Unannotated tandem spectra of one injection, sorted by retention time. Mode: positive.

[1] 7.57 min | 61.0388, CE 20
strong (above 40% of base peak): [43.983]
medium (10-40%): [46.770]

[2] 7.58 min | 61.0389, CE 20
strong (above 40% of base peak): [53.001]
medium (10-40%): [40.904,48.611,52.531]

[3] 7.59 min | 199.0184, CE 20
strong (above 40% of base peak): [45.031,157.062,75.026,41.038,128.062,43.016]
medium (10-40%): [45.404,51.132,51.472,92.510,97.189,117.829,119.858,123.506,126.769,139.630,167.028]

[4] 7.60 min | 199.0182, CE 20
strong (above 40% of base peak): [53.037,43.018,155.085]
medium (10-40%): [41.038,118.065,152.060,194.102]
weak (below 10%): [57.993,94.086,107.611,136.435,185.209]

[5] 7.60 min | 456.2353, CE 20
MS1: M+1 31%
strong (above 40% of base peak): [456.238,148.040,291.188]
medium (10-40%): [279.120,299.195,438.221,142.076,252.109,145.100,177.995,257.102,281.104,133.064,44.051,207.063,156.104,189.089,201.088]

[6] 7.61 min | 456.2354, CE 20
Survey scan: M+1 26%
strong (above 40% of base peak): [45.033,351.194,456.234,238.085,281.134,317.205,279.152,184.083,173.130,44.048,180.088,181.048,166.079,218.055,281.183,315.175,261.126,353.156]

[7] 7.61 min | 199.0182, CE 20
strong (above 40% of base peak): [53.036,87.026,43.018,57.056,156.064,62.059,145.100,55.053,155.077,157.085,95.085,153.123,145.062,157.100,131.050]
medium (10-40%): [40.713,41.396,45.864]

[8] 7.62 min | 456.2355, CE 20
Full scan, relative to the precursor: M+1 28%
strong (above 40% of base peak): [456.237,317.208,301.211,299.197,131.084,159.113]
medium (10-40%): [150.053,279.080,76.022,195.072,169.047,173.128,69.069,166.941,127.038,187.112,281.134,438.229]

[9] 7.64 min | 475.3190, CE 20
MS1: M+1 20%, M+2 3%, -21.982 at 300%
strong (above 40% of base peak): [475.318]
medium (10-40%): [456.235,458.247]
weak (below 10%): [173.131,148.037,301.209,163.073,300.122,187.145,81.068,197.077,131.014,145.098,148.110,150.052,152.104,89.041,161.126]

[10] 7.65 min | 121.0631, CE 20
strong (above 40% of base peak): [51.022,50.014,66.041,52.025,53.038]
medium (10-40%): [54.409,56.048]
weak (below 10%): [54.485,56.079,56.436,58.351,69.140,69.789,83.021,89.715,116.635]

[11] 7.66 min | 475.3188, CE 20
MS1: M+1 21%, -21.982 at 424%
strong (above 40% of base peak): [475.320]
weak (below 10%): [456.237,458.247,143.083,186.099,129.066,107.063,150.060,169.100,121.100,291.192,161.092,189.121,131.048,210.132,147.116,209.128,281.184]

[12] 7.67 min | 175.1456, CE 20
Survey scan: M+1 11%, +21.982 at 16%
strong (above 40% of base peak): [115.053,129.069,55.017,118.070,53.036,42.041,149.038,135.047,65.036,81.067]
medium (10-40%): [91.052,66.923]

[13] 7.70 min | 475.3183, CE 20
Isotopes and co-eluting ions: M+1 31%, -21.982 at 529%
strong (above 40% of base peak): [475.320]
weak (below 10%): [149.067,458.249,189.018,109.061,44.012,459.253,429.032,302.131,81.069,216.123,145.098,262.123,125.069,134.059,245.044,282.072,85.026]

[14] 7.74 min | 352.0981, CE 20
strong (above 40% of base peak): [130.063]
medium (10-40%): [177.053,176.068,45.033,172.072,218.079,144.078,135.041,69.033,55.053]
weak (below 10%): [170.058,131.067,316.076,165.089,242.079,141.016,73.027,178.057]

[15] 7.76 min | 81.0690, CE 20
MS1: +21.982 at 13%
strong (above 40% of base peak): [81.066,53.038]
medium (10-40%): [53.524,61.854,63.366,72.772]

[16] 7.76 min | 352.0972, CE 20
strong (above 40% of base peak): [130.063,177.052]
medium (10-40%): [55.054,144.078,176.069,43.017,154.065,316.079,172.074,135.042,60.081,170.056,143.106,177.071,261.106,288.085,45.033,168.076]

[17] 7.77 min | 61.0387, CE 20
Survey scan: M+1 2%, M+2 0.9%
strong (above 40% of base peak): [52.711]

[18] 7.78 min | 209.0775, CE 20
strong (above 40% of base peak): [70.064,43.016,104.051,55.056]
medium (10-40%): [44.049,61.027,63.022,41.039,121.098,149.076,54.032,67.054,169.093,42.042,121.009,55.021,191.028]
weak (below 10%): [54.057]

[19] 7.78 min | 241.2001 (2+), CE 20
strong (above 40% of base peak): [58.064]
medium (10-40%): [41.038]
weak (below 10%): [81.069,57.069,55.053,55.018,42.033,180.060,59.061,342.259,43.043,43.053,69.067,130.047,137.093,343.260,103.050,59.068]

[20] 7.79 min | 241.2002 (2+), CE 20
strong (above 40% of base peak): [58.065]
weak (below 10%): [55.054,41.038,59.067,81.069,42.034,57.070,43.041,53.038,43.054,84.043]

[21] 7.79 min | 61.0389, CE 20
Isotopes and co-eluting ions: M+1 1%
strong (above 40% of base peak): [45.161]

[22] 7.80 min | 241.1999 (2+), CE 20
strong (above 40% of base peak): [58.064]
weak (below 10%): [41.038,55.054,59.068,81.069,342.260,67.054,69.069,43.055,123.115]

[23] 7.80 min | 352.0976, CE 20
strong (above 40% of base peak): [130.063]
medium (10-40%): [176.067,177.051,55.053,218.077,144.077,45.032,172.072]
weak (below 10%): [316.078,85.026,131.067,143.104,141.014,142.062,288.081,143.070,177.072,43.016]

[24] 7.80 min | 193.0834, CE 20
strong (above 40% of base peak): [53.038,51.022,77.037]
medium (10-40%): [105.032,55.018,128.061,147.047,152.040,43.017,163.108,152.077,179.064]
weak (below 10%): [149.059,105.046,50.333,53.596,65.044,84.413]

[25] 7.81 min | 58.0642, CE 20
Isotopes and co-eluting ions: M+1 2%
strong (above 40% of base peak): [43.017,46.908,48.742,54.048,55.352]

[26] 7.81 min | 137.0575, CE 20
strong (above 40% of base peak): [62.931,74.933,86.076,103.690,104.062,106.807]

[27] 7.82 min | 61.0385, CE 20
strong (above 40% of base peak): [44.013]
medium (10-40%): [44.748,51.778,58.024]

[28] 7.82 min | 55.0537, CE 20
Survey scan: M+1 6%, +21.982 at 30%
strong (above 40% of base peak): [43.259]

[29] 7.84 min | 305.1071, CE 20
strong (above 40% of base peak): [130.064,137.060,41.038,43.031,147.077,260.099,190.083,46.065,128.059,180.100,229.084,42.036,135.115,122.034,201.092]
medium (10-40%): [245.162,117.071,79.567]

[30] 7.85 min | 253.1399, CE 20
strong (above 40% of base peak): [69.069,133.098,67.054,44.979]
medium (10-40%): [57.032,55.053,58.991,101.027,55.017,175.144,103.050,120.081,181.080,73.027,105.031,41.039,147.114,193.118]

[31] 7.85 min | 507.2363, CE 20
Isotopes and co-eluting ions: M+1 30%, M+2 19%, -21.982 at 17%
strong (above 40% of base peak): [331.205,507.235]
medium (10-40%): [313.211,137.059,221.131,283.261,491.219,297.142]
weak (below 10%): [103.054,120.079,149.096,218.124,272.089,135.116,297.182,179.105,139.073,279.168]

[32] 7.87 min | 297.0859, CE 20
strong (above 40% of base peak): [56.049,130.048,168.046,43.017,60.045,116.016]
medium (10-40%): [145.062,163.075,115.052,84.080,192.045,122.026,85.029,80.698,208.000,167.063,42.033,205.119]

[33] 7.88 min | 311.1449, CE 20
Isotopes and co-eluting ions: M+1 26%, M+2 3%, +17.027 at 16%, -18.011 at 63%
strong (above 40% of base peak): [176.089,57.031,311.141,137.057,84.042,136.108,121.099,69.071,147.043,207.062,44.057,101.074,112.037,89.058,105.070,157.099,153.090,266.143]

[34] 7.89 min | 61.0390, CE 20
strong (above 40% of base peak): [45.794,49.387,50.630,50.764]

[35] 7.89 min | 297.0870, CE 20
strong (above 40% of base peak): [56.049,43.017,86.006,138.035,69.069,95.017,42.034,140.067,149.130,56.964,85.027,95.084,117.055,60.081,195.086,41.038,51.018,83.020]

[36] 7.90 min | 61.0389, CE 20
strong (above 40% of base peak): [61.006]

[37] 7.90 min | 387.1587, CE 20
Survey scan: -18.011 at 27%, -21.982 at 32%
strong (above 40% of base peak): [105.070,177.087,175.149,123.044,133.099,193.156,55.020,149.059,212.132,117.071,57.029,140.030]
medium (10-40%): [387.154,61.039,118.063,178.083,180.064,292.879]

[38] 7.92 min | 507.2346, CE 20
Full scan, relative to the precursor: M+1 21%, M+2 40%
strong (above 40% of base peak): [331.204,507.234]
medium (10-40%): [332.207]
weak (below 10%): [491.220,331.114,314.146,331.244,131.082,283.320,129.069,279.169,346.120,159.079,199.109,285.183,492.233,93.068,124.986]

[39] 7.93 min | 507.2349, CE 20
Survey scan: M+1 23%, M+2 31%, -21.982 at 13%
strong (above 40% of base peak): [331.204,507.235]
medium (10-40%): [332.208]
weak (below 10%): [491.220,105.067,145.064,61.039,147.079,205.012,313.104,186.108,146.065,110.071,266.134,271.104,157.101]

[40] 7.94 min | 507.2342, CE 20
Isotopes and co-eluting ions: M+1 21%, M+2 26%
strong (above 40% of base peak): [331.203,507.233]
medium (10-40%): [491.222,332.207]
weak (below 10%): [137.094,237.181,159.115,319.149,147.078,83.081,57.032,81.068,330.169,157.099,333.211,314.135,151.108,197.056]

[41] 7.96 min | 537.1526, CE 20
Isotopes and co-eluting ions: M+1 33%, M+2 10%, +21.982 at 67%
strong (above 40% of base peak): [205.083]
medium (10-40%): [219.099,175.073,206.086,141.066]
weak (below 10%): [157.063,189.089,267.133,131.084,177.091,220.101,176.075,187.072,190.094,169.061,285.144,105.070,128.062]

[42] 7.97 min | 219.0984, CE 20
strong (above 40% of base peak): [189.090,129.068,43.053,41.038,57.070,42.033]
medium (10-40%): [70.064,88.076,55.055,127.053,44.058,41.047,128.062,174.068,121.062,71.083,131.045,136.081]

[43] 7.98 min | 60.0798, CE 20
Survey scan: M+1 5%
strong (above 40% of base peak): [44.980]
medium (10-40%): [45.754,45.993,51.737,55.135]

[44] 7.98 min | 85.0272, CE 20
strong (above 40% of base peak): [85.029]
medium (10-40%): [45.141,45.269,63.359,67.560]

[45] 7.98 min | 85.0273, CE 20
strong (above 40% of base peak): [162.589,139.565,152.921,152.935,401.630,413.925,417.945,436.730,444.019,447.596,460.888,483.766,515.721,530.184,536.835,560.833,567.681,589.936]

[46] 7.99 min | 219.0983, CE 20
strong (above 40% of base peak): [115.052,43.017,128.060,131.046,41.038,191.138,131.083,189.087,79.054]
medium (10-40%): [46.035,57.032,129.066,43.055,160.074,154.072,173.058,137.055,175.065]

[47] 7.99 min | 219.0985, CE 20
strong (above 40% of base peak): [55.053,43.054,77.038,128.061,43.016,158.064,127.052,191.103]
medium (10-40%): [115.053,131.046,144.055,133.100,141.068,105.036,162.103,173.058,132.088,99.104]

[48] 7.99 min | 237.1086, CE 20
strong (above 40% of base peak): [43.016,43.054,41.037]
medium (10-40%): [57.033,83.048,151.107,81.071,218.086,134.094,41.024,55.054,65.037,73.064,208.108,93.070,118.062,79.057,192.110]

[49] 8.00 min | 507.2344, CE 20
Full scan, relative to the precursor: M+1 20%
strong (above 40% of base peak): [331.205]
medium (10-40%): [507.234,332.210]
weak (below 10%): [229.082,43.018,180.100,55.017,332.147,405.116]

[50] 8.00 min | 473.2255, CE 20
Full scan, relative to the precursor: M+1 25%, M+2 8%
strong (above 40% of base peak): [473.226]
medium (10-40%): [251.130,83.046,134.057,253.113,280.136,85.026,278.069,177.107,258.000,117.068,252.131,280.215,56.048,191.113,211.059,43.057,151.963]

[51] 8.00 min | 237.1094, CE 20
strong (above 40% of base peak): [69.068,55.053,197.126,41.038,45.042,55.017,44.049,191.116,45.032,123.078]
medium (10-40%): [67.055,55.061,127.072,177.054,110.973,221.046,107.051,55.933]

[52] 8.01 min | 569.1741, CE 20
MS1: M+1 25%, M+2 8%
strong (above 40% of base peak): [393.141,308.055,262.050,266.154]
medium (10-40%): [119.032,157.062,165.054,263.030,201.052,189.124,480.115,441.320,137.058,179.018,235.039,263.055,280.059,285.098]

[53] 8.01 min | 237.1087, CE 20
strong (above 40% of base peak): [41.037,45.033,57.032,123.040,191.103,138.052,55.017]
medium (10-40%): [162.095,70.064,119.082,201.072,145.062,120.054,115.052,102.946,173.129,69.033,79.054]

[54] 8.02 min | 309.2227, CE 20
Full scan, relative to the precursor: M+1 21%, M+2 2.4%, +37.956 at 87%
strong (above 40% of base peak): [59.049,105.069,136.074,85.027,46.065,249.106,43.018,94.074,132.081,41.038,283.139,43.054,91.053,273.112,113.019,249.144,195.115,146.092]

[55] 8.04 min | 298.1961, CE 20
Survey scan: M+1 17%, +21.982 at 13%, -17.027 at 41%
strong (above 40% of base peak): [53.038,67.054,85.028,298.196,173.091,93.068,59.075,43.018,60.080,186.018,199.144,144.102,145.062,61.010,68.050,76.037,95.048,181.097]

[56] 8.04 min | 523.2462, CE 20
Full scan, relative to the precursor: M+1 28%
strong (above 40% of base peak): [523.249]
medium (10-40%): [175.110,131.047,149.058,201.119,231.135,347.183,147.076,329.038,105.068,71.013,181.064,57.033,147.114,197.127,123.042,350.026,81.069]

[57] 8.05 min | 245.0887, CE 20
strong (above 40% of base peak): [70.065,115.056,170.056,167.059,132.078,67.054,58.063,56.049,99.078,145.035,57.069,43.054,228.102]
medium (10-40%): [151.107,152.061,126.053,131.048,154.073]

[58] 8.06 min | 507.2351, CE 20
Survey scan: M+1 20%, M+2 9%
strong (above 40% of base peak): [331.204,507.234]
medium (10-40%): [332.208]
weak (below 10%): [315.119,330.167,197.058,169.062,149.060,56.049,271.082,135.079,145.062,201.086,57.054,76.020,204.099,296.204,311.100]

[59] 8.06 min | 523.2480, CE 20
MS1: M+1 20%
strong (above 40% of base peak): [523.248]
medium (10-40%): [57.070,507.208,311.191,119.083,161.056,197.127,237.040,257.189,44.049,121.064,178.053,220.072,345.182,471.210,178.119,266.138,275.201]

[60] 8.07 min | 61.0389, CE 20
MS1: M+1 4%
strong (above 40% of base peak): [41.318,43.220]

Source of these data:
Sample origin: Homo sapiens
Mass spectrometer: Bruker TIMS tof MS
Preparation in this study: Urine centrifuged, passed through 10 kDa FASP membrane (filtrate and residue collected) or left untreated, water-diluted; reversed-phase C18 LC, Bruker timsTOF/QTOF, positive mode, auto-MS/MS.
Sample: extract: FASP filtrate; material: urine; chromatography: Reversed phase; Bruker Intensity Solo 1.8 C18-2 (2.1 × 100 mm 1.8 μm 90 Å); sample source: Urine
Study: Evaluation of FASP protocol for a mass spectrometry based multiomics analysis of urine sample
